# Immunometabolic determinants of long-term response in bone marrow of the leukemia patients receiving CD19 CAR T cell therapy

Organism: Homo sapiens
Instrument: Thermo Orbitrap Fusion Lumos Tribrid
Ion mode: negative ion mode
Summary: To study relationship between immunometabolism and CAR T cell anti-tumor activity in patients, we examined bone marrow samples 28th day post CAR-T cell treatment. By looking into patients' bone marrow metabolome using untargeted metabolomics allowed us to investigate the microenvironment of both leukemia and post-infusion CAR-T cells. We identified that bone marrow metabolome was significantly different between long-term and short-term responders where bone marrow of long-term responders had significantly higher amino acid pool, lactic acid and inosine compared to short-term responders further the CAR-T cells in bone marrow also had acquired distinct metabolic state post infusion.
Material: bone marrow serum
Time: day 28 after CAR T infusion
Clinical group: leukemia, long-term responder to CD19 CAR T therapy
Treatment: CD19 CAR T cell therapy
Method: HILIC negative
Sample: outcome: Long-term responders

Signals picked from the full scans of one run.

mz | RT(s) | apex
173.009 | 138 | 2.8e5
194.906 | 138 | 2.7e5
227.973 | 138 | 2.4e5
72.993 | 138 | 1.7e5
186.114 | 138 | 1.5e5
383.190 | 138 | 1.4e5
295.182 | 138 | 1.4e5
152.035 | 138 | 1.4e5
211.134 | 138 | 1.3e5
185.082 | 138 | 1.3e5
339.218 | 138 | 1.1e5
173.082 | 138 | 9.9e4
111.045 | 138 | 9.5e4
269.139 | 138 | 8.1e4
201.077 | 138 | 7.9e4
309.171 | 138 | 1.1e6
167.035 | 138 | 4.7e5
298.156 | 138 | 4.0e5
225.065 | 138 | 3.8e5
248.080 | 138 | 2.1e5
269.082 | 138 | 1.8e5
215.092 | 138 | 1.4e5
115.015 | 138 | 1.3e5
115.046 | 138 | 1.3e5
215.129 | 138 | 1.2e5
319.231 | 138 | 1.2e5
295.228 | 138 | 1.2e5
136.991 | 138 | 1.2e5
71.050 | 138 | 1.1e5
211.098 | 138 | 9.6e4
185.962 | 138 | 9.5e4
378.111 | 138 | 9.0e4
353.216 | 138 | 8.8e4
365.234 | 138 | 8.5e4
377.210 | 138 | 7.6e4
225.150 | 138 | 7.4e4
582.378 | 139 | 6.5e5
283.080 | 139 | 4.8e5
313.165 | 139 | 2.9e5
312.255 | 139 | 2.7e5
